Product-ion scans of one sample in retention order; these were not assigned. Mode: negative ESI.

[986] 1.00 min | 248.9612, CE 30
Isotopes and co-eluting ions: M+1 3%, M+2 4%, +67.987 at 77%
(58.387 | 8),
(61.774 | 7),
(63.483 | 9),
(67.425 | 10),
(107.485 | 9),
(112.986 | 100),
(116.909 | 8),
(148.722 | 8)

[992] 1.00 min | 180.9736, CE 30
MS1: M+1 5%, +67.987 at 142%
(47.339 | 84),
(53.292 | 82),
(60.235 | 84),
(62.059 | 86),
(75.714 | 95),
(78.488 | 100),
(83.141 | 87)

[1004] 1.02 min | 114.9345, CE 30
(44.998 | 23),
(45.717 | 10),
(114.935 | 100)

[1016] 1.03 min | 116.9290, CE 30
(73.030 | 2),
(99.926 | 2),
(116.929 | 100)

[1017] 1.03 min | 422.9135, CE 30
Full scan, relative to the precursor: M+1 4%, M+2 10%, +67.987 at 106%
(123.663 | 25),
(131.021 | 27),
(218.951 | 100)

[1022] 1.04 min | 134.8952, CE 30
(46.052 | 4),
(134.895 | 100)

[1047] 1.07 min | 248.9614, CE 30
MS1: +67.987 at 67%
(59.280 | 80),
(70.294 | 77),
(76.485 | 76),
(112.987 | 100),
(117.624 | 76),
(126.477 | 83),
(157.914 | 76),
(191.321 | 85)

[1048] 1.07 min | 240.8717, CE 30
(57.815 | 19),
(68.859 | 21),
(100.426 | 20),
(104.782 | 19),
(114.908 | 19),
(135.186 | 18),
(240.871 | 100)

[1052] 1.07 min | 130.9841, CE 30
(73.030 | 83),
(75.979 | 77),
(80.943 | 79),
(87.045 | 100)

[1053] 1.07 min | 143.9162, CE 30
(99.926 | 100),
(139.025 | 21),
(143.916 | 43)

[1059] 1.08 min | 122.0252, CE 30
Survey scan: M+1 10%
(73.153 | 12),
(122.025 | 100)

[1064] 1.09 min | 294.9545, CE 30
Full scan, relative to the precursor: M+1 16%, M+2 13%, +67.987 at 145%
(99.012 | 38),
(136.038 | 32),
(158.979 | 100),
(279.284 | 35)

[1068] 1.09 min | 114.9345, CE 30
(45.265 | 12),
(46.495 | 9),
(64.377 | 9),
(78.335 | 9),
(97.998 | 12),
(102.990 | 10),
(114.935 | 100)

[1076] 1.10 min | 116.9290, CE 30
(73.030 | 2),
(99.926 | 2),
(116.929 | 100)

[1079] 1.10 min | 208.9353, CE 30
(55.866 | 92),
(60.749 | 79),
(96.746 | 88),
(104.223 | 94),
(174.485 | 100)

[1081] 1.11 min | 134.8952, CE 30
(41.057 | 1),
(99.926 | 1),
(134.895 | 100)

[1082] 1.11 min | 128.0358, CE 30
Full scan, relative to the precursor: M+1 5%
(53.203 | 17),
(128.036 | 100)

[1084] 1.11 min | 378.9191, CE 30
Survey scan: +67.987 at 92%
(79.465 | 89),
(117.372 | 84),
(220.100 | 100)

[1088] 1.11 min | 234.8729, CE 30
(151.105 | 32),
(157.308 | 30),
(182.530 | 32),
(220.132 | 30),
(234.873 | 100)

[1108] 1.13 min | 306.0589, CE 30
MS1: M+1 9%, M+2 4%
(61.989 | 100),
(70.401 | 10),
(145.545 | 10),
(176.001 | 11)

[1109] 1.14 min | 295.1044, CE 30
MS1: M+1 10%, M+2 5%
(50.474 | 41),
(54.764 | 40),
(71.595 | 43),
(158.979 | 100)

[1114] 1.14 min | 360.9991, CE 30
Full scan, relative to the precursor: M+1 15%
(72.660 | 80),
(73.833 | 71),
(90.739 | 95),
(95.794 | 100),
(119.366 | 76),
(126.087 | 93),
(128.625 | 93),
(137.717 | 83),
(308.721 | 98)

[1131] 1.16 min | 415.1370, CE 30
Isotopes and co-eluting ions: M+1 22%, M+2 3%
(53.844 | 20),
(54.385 | 19),
(131.672 | 18),
(173.047 | 100),
(192.444 | 20)

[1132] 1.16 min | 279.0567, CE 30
(111.020 | 39),
(150.017 | 30),
(187.944 | 30),
(200.057 | 63),
(233.004 | 31),
(243.063 | 100)

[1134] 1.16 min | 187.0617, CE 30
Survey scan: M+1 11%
(125.062 | 95),
(125.098 | 100),
(143.072 | 69),
(187.064 | 56)

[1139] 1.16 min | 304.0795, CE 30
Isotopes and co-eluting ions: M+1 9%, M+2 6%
(55.509 | 76),
(61.989 | 93),
(81.258 | 84),
(130.643 | 88),
(216.363 | 86),
(240.862 | 100)

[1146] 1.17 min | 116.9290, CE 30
(73.030 | 1),
(99.926 | 2),
(116.929 | 100)

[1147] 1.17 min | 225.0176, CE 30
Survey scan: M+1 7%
(59.014 | 100),
(70.492 | 80),
(90.756 | 71),
(141.214 | 82)

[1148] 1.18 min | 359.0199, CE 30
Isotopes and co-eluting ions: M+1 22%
(62.116 | 72),
(69.020 | 66),
(85.274 | 69),
(220.834 | 100),
(281.017 | 76)

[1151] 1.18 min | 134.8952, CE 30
(50.951 | 1),
(75.010 | 1),
(92.026 | 1),
(97.916 | 1),
(107.037 | 1),
(131.096 | 1),
(134.895 | 100)

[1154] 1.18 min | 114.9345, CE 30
(41.532 | 5),
(44.998 | 5),
(46.970 | 5),
(52.671 | 4),
(55.257 | 4),
(75.524 | 5),
(75.609 | 5),
(93.211 | 5),
(100.192 | 5),
(114.935 | 100)

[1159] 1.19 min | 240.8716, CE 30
(149.495 | 14),
(177.310 | 13),
(227.354 | 12),
(240.871 | 100)

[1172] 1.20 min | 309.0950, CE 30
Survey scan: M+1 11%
(51.244 | 84),
(54.359 | 75),
(61.056 | 100),
(84.361 | 95),
(92.794 | 91),
(135.286 | 89)

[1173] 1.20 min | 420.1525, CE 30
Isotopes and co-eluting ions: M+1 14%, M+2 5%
(149.117 | 100),
(154.984 | 94),
(394.656 | 99),
(411.214 | 98)

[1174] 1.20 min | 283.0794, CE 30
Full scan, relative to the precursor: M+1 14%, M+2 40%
(60.752 | 80),
(75.799 | 89),
(109.656 | 100)

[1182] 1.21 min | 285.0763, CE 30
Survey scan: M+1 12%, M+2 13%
(53.562 | 83),
(55.389 | 75),
(75.651 | 75),
(84.687 | 96),
(97.886 | 78),
(142.416 | 95),
(198.618 | 100),
(210.119 | 90)

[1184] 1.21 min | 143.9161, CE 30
(47.900 | 15),
(72.048 | 15),
(99.926 | 100),
(143.916 | 26)

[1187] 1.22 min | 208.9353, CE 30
(49.306 | 90),
(76.640 | 100),
(80.621 | 90),
(145.515 | 97)

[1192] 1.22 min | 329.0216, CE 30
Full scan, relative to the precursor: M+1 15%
(64.931 | 20),
(149.012 | 21),
(321.230 | 25),
(329.024 | 100)

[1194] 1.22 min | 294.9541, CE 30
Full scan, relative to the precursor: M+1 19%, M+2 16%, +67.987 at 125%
(111.060 | 44),
(158.980 | 100),
(242.914 | 46)

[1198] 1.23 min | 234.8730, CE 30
(50.789 | 19),
(67.606 | 22),
(88.742 | 24),
(179.137 | 22),
(234.873 | 100)

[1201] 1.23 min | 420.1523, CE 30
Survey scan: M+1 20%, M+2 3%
(173.047 | 39),
(179.036 | 31),
(251.058 | 22),
(281.066 | 100),
(341.087 | 34)

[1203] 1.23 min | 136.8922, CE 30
(49.057 | 9),
(93.035 | 16),
(98.135 | 12),
(136.892 | 100)

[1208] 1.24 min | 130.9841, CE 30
(53.977 | 52),
(68.999 | 47),
(73.030 | 58),
(102.989 | 100)

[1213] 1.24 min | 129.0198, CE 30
(59.014 | 100),
(129.021 | 31)

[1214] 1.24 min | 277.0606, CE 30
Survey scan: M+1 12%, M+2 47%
(64.397 | 80),
(71.782 | 84),
(108.965 | 75),
(114.847 | 77),
(142.480 | 76),
(149.265 | 83),
(154.740 | 74),
(157.542 | 95),
(196.598 | 80),
(200.365 | 100)

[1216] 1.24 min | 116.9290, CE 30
(73.030 | 1),
(99.926 | 2),
(116.929 | 100)

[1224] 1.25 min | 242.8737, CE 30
(73.536 | 26),
(142.722 | 25),
(164.252 | 23),
(242.873 | 100)

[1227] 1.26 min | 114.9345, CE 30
(59.014 | 9),
(71.014 | 6),
(88.053 | 6),
(102.989 | 9),
(114.935 | 100)

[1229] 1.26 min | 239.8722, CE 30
(165.946 | 23),
(186.598 | 23),
(239.872 | 100)

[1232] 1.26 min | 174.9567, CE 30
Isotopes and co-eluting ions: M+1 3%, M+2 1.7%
(44.998 | 22),
(75.002 | 4),
(89.043 | 4),
(93.887 | 4),
(112.049 | 6),
(118.967 | 9),
(130.061 | 5),
(146.962 | 100),
(156.945 | 6),
(174.957 | 7)

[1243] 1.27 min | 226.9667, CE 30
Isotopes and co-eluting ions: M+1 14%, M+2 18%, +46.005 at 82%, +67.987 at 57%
(64.182 | 42),
(71.239 | 41),
(95.256 | 56),
(119.059 | 46),
(130.985 | 98),
(158.980 | 100)

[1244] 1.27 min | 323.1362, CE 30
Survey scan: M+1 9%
(117.104 | 93),
(166.211 | 100),
(267.180 | 90),
(311.376 | 90)

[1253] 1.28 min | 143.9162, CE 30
(40.850 | 9),
(48.574 | 9),
(49.518 | 9),
(62.534 | 10),
(78.425 | 9),
(99.926 | 100),
(119.730 | 9),
(143.916 | 35)

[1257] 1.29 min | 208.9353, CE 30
(56.292 | 92),
(63.181 | 100),
(76.553 | 88),
(76.806 | 94),
(146.174 | 98),
(192.561 | 88)

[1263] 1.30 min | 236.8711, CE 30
(62.233 | 27),
(95.424 | 31),
(102.864 | 27),
(105.240 | 31),
(118.460 | 29),
(150.365 | 30),
(236.872 | 100)

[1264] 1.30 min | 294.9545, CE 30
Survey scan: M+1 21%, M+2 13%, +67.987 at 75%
(79.461 | 81),
(143.371 | 92),
(168.765 | 93),
(192.767 | 85),
(248.836 | 100)

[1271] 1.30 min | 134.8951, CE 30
(134.048 | 18),
(134.895 | 100),
(135.032 | 4),
(135.046 | 2)

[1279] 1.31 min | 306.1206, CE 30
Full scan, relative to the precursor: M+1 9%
(127.137 | 100),
(261.805 | 96)

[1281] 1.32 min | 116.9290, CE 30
(73.030 | 1),
(99.926 | 2),
(116.929 | 100)

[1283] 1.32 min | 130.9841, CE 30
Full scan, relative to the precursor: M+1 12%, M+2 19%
(44.512 | 27),
(85.030 | 40),
(90.721 | 28),
(102.989 | 100)

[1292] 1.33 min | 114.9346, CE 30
(48.871 | 6),
(58.143 | 6),
(75.862 | 6),
(90.335 | 7),
(102.990 | 7),
(114.935 | 100)

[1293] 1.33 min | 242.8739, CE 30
(144.134 | 23),
(146.962 | 35),
(174.957 | 51),
(242.874 | 100)

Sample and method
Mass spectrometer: Thermo Orbitrap Exploris 120
Method: negative ion mode
Treatment: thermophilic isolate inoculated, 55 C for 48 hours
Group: thermophile
Material: sterilized milk culture
Strain: isolate BR2
Run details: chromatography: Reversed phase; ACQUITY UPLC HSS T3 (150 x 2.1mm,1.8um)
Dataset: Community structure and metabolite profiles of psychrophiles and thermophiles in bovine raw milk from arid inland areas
